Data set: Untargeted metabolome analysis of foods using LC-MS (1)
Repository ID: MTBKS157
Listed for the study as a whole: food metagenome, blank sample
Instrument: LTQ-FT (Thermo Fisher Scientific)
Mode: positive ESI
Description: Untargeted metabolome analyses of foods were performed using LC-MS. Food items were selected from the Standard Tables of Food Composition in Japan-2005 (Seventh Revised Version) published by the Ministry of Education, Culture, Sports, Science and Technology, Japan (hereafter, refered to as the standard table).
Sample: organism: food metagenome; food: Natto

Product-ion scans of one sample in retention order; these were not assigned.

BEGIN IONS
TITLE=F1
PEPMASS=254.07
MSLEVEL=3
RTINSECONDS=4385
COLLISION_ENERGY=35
103.929 44
130.103 129
132.875 28
150.942 464
152.021 999
153.464 55
157.984 79
166.000 34
167.138 58
167.921 31
179.739 67
180.372 36
183.182 36
184.235 28
185.898 28
194.994 47
198.121 164
226.009 272
236.175 21
239.265 492
252.018 34
END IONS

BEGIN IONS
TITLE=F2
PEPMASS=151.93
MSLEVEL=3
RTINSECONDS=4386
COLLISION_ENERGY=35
109.673 999
END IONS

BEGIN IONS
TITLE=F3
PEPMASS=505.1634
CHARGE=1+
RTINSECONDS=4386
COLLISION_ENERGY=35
165.182 100
188.999 55
223.039 79
253.222 412
254.241 312
255.167 68
296.323 130
300.180 49
337.972 63
351.256 69
376.263 266
377.285 67
387.337 60
395.416 83
404.459 65
421.811 244
422.702 70
426.214 166
436.331 87
456.929 159
460.378 62
461.525 163
463.706 52
471.376 80
488.352 999
489.289 433
491.508 90
497.898 86
END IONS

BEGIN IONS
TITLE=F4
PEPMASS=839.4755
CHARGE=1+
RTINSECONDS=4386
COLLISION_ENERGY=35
351.374 45
421.225 16
529.572 15
533.680 16
535.367 23
550.198 31
563.488 333
589.057 31
629.441 999
653.612 32
661.798 65
676.137 29
693.435 20
708.863 39
709.916 41
713.274 16
719.047 83
725.582 36
728.646 15
730.233 25
732.802 25
775.427 106
779.381 20
793.710 55
805.417 22
822.474 26
823.579 102
831.822 18
END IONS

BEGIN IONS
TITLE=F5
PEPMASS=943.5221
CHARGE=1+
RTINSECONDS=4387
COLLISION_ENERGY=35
304.069 431
441.457 360
544.570 205
599.460 499
612.237 370
613.379 689
618.593 217
628.690 340
688.483 179
711.762 365
717.357 158
731.291 251
738.415 385
780.617 207
799.971 180
801.594 269
812.586 192
824.716 197
842.541 191
843.540 167
846.376 216
863.836 346
872.300 172
896.965 216
906.473 571
915.505 170
925.188 999
925.891 172
END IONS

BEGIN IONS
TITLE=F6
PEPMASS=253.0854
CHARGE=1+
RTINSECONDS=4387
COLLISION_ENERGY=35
102.891 21
104.051 26
128.933 62
129.987 92
150.985 829
152.017 999
153.052 120
168.042 39
169.205 17
170.127 24
180.016 34
183.175 21
183.899 26
185.036 23
186.111 49
197.208 35
198.178 55
199.076 60
208.220 34
211.146 22
212.026 29
213.077 17
226.153 130
227.124 55
237.193 34
238.063 27
239.169 505
240.076 87
END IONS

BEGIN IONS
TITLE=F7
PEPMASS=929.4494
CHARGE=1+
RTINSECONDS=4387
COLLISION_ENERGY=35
306.788 211
387.183 214
494.572 218
512.063 157
581.293 200
665.305 204
700.574 151
711.365 657
734.301 176
741.529 269
748.047 148
749.814 187
764.274 165
765.440 177
810.872 160
821.185 433
831.370 553
858.515 180
862.258 216
867.617 219
876.203 999
896.161 287
899.097 217
905.282 210
910.911 690
911.783 390
912.705 164
917.437 159
END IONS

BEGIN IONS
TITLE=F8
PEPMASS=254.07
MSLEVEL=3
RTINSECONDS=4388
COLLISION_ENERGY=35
106.799 62
129.017 27
130.024 58
151.022 999
152.007 629
167.096 39
184.043 138
191.154 88
193.894 60
194.894 36
226.148 394
238.072 58
239.168 344
252.100 74
END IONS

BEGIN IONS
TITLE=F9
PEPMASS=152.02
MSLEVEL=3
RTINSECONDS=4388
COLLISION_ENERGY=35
84.034 999
123.834 834
126.050 551
END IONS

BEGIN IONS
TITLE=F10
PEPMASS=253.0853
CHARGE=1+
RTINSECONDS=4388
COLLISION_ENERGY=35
103.025 17
103.954 17
128.874 47
130.039 99
151.092 999
151.979 805
152.941 238
153.819 30
156.048 45
166.126 19
168.078 32
179.158 26
180.059 42
181.036 26
183.135 49
185.041 30
185.895 70
195.195 17
197.245 31
198.126 111
199.075 30
211.144 31
226.035 140
227.219 103
236.827 22
238.057 77
239.092 320
240.238 120
END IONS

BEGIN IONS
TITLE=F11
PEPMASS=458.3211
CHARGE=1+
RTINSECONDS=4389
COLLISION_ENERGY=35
269.204 11
286.172 13
315.266 238
341.276 628
412.337 313
422.246 21
440.369 999
END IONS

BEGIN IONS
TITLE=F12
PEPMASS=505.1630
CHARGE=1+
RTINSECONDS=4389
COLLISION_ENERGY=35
199.067 92
231.173 103
253.159 420
254.245 609
271.236 127
275.107 166
278.846 102
294.168 150
331.164 171
340.332 153
346.330 257
357.066 169
392.289 121
411.380 214
414.893 146
422.861 110
455.473 140
461.761 114
463.349 320
470.667 178
471.402 172
477.489 98
484.591 201
486.280 232
488.433 887
489.388 999
495.303 449
497.603 488
END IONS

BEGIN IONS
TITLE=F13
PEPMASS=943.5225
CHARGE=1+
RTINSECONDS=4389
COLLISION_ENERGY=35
310.364 152
462.230 293
464.219 159
599.478 287
601.237 247
617.500 174
649.612 152
696.684 267
702.477 250
727.882 625
730.774 164
741.429 193
779.659 508
783.285 176
797.561 323
801.863 285
807.552 150
828.389 205
832.399 219
844.694 339
862.503 229
867.555 999
870.461 243
874.591 382
889.552 688
890.189 615
914.175 633
925.220 675
END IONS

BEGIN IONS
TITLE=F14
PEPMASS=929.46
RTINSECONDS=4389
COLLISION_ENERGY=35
325.897 120
427.231 435
458.079 185
496.019 113
514.993 166
559.520 123
596.446 120
667.599 135
675.501 144
685.091 197
758.582 422
781.557 181
786.481 162
815.532 167
817.498 180
826.200 999
828.452 116
843.889 163
857.744 112
866.992 153
876.293 874
883.327 187
885.547 292
893.519 113
897.161 366
910.741 523
911.619 460
918.459 242
END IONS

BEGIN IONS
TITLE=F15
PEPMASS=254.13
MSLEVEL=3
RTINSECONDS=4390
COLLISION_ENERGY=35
129.938 94
150.990 999
151.964 800
153.039 92
168.222 73
179.939 96
198.176 546
212.132 66
226.274 307
238.787 174
END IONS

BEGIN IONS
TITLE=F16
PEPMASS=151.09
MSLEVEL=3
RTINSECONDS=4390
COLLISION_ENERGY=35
106.839 251
122.948 999
END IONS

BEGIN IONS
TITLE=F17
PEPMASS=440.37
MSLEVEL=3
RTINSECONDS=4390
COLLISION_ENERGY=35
268.154 101
286.235 705
341.389 96
394.376 303
412.301 999
422.260 87
END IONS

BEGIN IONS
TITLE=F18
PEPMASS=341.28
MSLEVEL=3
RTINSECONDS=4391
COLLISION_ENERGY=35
98.045 116
143.043 78
159.137 15
187.130 999
251.209 164
252.047 29
269.229 869
END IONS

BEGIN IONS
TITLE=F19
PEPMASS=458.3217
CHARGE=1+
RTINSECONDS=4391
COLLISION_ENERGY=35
286.227 12
315.282 249
341.310 715
394.345 13
412.266 343
422.116 10
440.291 999
END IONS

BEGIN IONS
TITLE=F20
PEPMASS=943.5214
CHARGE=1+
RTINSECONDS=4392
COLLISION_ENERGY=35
426.203 307
462.281 272
467.688 311
471.954 491
495.239 345
530.303 207
550.370 314
627.805 313
642.630 263
648.402 484
666.876 229
674.837 284
741.541 450
763.427 322
775.431 634
784.521 539
793.595 744
796.721 611
809.558 593
838.294 358
841.448 830
855.450 592
864.565 999
870.142 565
877.190 739
888.305 568
899.523 721
907.384 287
END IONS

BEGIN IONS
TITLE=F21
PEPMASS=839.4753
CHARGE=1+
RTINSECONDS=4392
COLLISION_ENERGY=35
323.258 21
402.413 37
450.297 21
482.297 14
496.421 18
563.314 269
569.473 15
595.639 18
612.262 19
629.490 999
658.762 23
659.397 50
660.498 51
661.556 14
662.728 17
697.607 30
705.683 34
718.775 41
727.749 36
728.458 21
745.415 34
761.217 56
766.786 29
778.886 13
791.951 20
793.100 34
813.043 22
823.681 29
END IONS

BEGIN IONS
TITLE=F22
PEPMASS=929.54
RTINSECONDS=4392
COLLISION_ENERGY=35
252.834 89
341.870 316
370.104 114
428.290 298
512.146 236
546.155 85
564.512 95
565.276 108
588.951 180
662.400 179
711.850 219
733.607 575
757.317 627
763.207 976
780.918 302
787.710 180
800.914 702
806.349 777
869.930 266
876.249 999
893.416 431
911.663 76
912.986 446
END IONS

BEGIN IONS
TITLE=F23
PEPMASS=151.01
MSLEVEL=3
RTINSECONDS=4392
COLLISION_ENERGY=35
122.794 999
END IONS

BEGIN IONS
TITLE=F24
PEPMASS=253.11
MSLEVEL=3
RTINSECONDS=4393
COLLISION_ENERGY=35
216.236 999
END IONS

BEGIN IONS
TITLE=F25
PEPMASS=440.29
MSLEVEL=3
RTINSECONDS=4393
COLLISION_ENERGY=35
268.232 127
286.154 668
315.277 23
341.357 60
394.387 340
412.322 999
422.231 97
END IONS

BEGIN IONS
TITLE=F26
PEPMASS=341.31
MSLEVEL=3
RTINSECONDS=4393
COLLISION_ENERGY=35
97.951 148
143.072 88
187.065 999
251.255 182
252.012 34
269.217 813
295.393 12
END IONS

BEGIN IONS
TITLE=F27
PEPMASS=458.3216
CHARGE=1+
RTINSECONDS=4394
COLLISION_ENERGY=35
269.208 12
286.200 15
315.290 259
341.322 636
394.464 12
412.273 338
422.289 10
440.277 999
END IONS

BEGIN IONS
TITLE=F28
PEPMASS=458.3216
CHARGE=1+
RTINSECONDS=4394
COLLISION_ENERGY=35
269.318 11
315.313 223
341.311 578
342.330 84
412.296 245
413.319 51
422.328 12
440.346 999
441.425 157
END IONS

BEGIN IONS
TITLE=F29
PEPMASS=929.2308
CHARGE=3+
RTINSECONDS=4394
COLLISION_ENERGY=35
427.275 45
826.092 47
861.526 24
876.424 135
911.143 41
967.675 42
1003.225 36
1060.067 44
1103.251 24
1172.098 28
1180.257 421
1180.976 76
1208.770 206
1209.416 62
1865.189 35
1900.441 176
1908.029 39
1911.294 43
1932.996 295
1956.477 32
1970.783 999
1971.714 218
1974.422 25
1977.381 25
1983.147 32
1996.148 85
1999.151 74
1999.994 428
END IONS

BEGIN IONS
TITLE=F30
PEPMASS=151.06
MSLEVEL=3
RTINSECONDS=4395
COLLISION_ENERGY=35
123.125 616
133.090 999
END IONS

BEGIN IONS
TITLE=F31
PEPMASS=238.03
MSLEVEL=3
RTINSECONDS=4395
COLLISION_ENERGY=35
163.020 230
210.046 999
END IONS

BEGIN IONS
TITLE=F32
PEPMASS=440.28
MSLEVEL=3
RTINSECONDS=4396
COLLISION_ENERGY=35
240.093 18
268.274 81
286.218 678
341.287 76
394.439 317
412.264 999
422.231 116
END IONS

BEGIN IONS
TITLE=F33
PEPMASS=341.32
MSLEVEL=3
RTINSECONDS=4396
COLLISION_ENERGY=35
97.974 83
125.020 14
143.138 94
168.968 19
185.995 16
187.032 999
251.328 242
269.270 908
295.563 24
END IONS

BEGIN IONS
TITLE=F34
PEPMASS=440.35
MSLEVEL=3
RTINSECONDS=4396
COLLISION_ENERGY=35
240.191 19
268.175 102
286.210 774
341.341 79
394.339 314
412.270 999
422.331 86
END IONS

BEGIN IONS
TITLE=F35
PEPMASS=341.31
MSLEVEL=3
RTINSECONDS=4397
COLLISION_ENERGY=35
98.045 112
143.145 80
187.068 999
251.280 168
252.373 61
269.216 775
295.362 21
323.230 20
END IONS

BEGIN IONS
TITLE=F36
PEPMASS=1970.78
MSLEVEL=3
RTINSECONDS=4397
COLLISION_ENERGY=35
556.013 33
1674.418 16
1743.484 23
1748.740 15
1846.895 26
1854.833 18
1860.244 17
1896.871 19
1897.698 100
1902.480 251
1907.146 20
1910.743 52
1914.087 37
1918.821 410
1922.302 65
1924.264 56
1927.113 999
1931.232 306
1936.618 57
1941.957 85
1942.869 578
1944.674 51
1947.341 61
1951.805 331
1954.332 38
1963.913 56
1966.818 33
1968.701 16
END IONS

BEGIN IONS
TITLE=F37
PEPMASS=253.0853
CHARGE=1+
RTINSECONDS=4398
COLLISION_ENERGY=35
102.879 148
128.927 11
150.994 999
152.067 124
155.032 24
166.079 23
169.152 20
170.959 17
178.087 17
179.184 46
196.952 49
208.125 56
224.927 68
237.966 317
239.252 141
END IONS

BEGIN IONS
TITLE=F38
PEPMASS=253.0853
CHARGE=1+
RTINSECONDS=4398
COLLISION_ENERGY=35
129.053 49
151.051 999
151.980 226
182.151 33
197.138 36
198.016 38
225.093 121
226.013 36
238.131 215
239.132 65
END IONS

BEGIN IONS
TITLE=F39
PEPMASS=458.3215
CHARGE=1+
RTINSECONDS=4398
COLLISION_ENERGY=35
286.235 11
315.322 239
316.336 54
341.308 560
342.389 137
412.310 245
413.322 82
422.227 11
440.326 999
441.372 281
END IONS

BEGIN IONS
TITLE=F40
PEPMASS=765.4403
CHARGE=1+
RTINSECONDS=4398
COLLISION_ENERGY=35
329.121 101
352.299 122
366.383 130
370.064 209
439.491 221
461.153 103
512.481 382
513.312 636
516.226 165
527.644 221
533.313 119
582.573 170
591.433 232
628.055 139
634.448 195
652.229 102
677.201 259
683.420 101
697.287 178
703.365 180
710.967 148
719.554 106
720.853 144
721.832 161
729.778 210
733.456 176
744.748 239
747.418 999
END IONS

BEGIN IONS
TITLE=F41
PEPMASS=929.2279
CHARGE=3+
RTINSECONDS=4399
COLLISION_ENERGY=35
427.241 60
781.298 85
787.330 56
826.334 168
876.316 337
882.690 62
911.500 82
967.713 61
1003.321 98
1059.889 104
1135.464 81
1171.394 62
1180.265 740
1180.952 118
1199.679 59
1209.079 826
1791.631 126
1835.103 60
1864.218 65
1914.847 999
1942.762 80
1961.786 143
1965.133 134
1967.451 426
1969.578 154
1980.047 325
1993.483 88
1999.028 140
END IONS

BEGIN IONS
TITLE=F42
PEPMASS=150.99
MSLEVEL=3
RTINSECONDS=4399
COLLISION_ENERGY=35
93.659 999
END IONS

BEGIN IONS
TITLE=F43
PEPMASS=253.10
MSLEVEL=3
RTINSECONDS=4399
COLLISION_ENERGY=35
238.695 999
END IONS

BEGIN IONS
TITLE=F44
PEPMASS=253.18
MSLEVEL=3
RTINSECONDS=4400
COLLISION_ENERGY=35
84.775 26
102.924 33
106.993 83
108.866 48
127.966 104
129.008 145
150.924 999
166.095 32
167.169 22
179.028 58
184.962 64
225.152 139
238.167 313
239.151 16
251.257 28
253.183 846
END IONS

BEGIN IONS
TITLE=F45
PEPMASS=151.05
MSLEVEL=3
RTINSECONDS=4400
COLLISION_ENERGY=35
78.859 159
95.103 137
106.867 480
122.974 999
END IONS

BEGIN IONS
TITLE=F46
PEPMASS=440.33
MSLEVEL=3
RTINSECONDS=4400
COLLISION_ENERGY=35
240.295 17
268.179 102
286.243 653
341.409 55
394.413 315
412.320 999
422.260 89
END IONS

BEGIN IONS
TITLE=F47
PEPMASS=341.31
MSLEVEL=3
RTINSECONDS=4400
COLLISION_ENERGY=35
98.144 138
143.131 41
168.991 63
187.124 997
251.303 118
252.493 61
269.260 999
333.637 48
END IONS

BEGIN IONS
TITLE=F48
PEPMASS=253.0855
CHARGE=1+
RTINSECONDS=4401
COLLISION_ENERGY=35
129.060 20
150.970 161
152.067 24
168.084 6
179.056 11
185.127 8
197.110 10
211.100 5
225.173 17
226.158 8
238.168 37
239.138 8
253.082 999
END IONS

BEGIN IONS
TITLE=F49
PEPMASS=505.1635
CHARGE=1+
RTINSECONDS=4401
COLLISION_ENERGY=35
191.033 62
243.763 52
253.149 999
279.295 102
287.927 56
301.121 61
310.157 101
339.390 46
355.384 95
356.422 65
373.053 59
400.439 54
403.297 87
410.814 48
416.416 54
417.249 46
425.662 46
434.440 51
444.703 71
445.519 81
461.875 59
470.131 72
472.955 50
484.565 47
486.249 104
487.383 412
491.583 49
493.057 83
END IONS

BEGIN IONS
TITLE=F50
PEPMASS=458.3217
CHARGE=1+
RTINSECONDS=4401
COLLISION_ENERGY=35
286.312 12
315.350 238
316.379 45
341.345 593
342.422 137
412.282 241
413.288 89
422.189 11
440.342 999
441.321 294
END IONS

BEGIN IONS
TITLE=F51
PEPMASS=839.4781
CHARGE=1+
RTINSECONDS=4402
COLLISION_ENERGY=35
423.282 50
579.539 44
595.482 45
613.538 128
614.148 38
618.567 49
640.522 64
647.703 51
659.389 999
669.206 50
675.072 56
680.475 68
696.884 45
699.698 68
702.446 52
725.437 57
730.740 44
762.523 33
766.957 33
768.534 40
773.091 54
785.607 46
787.239 37
808.168 70
811.609 58
813.134 40
820.948 188
821.611 232
END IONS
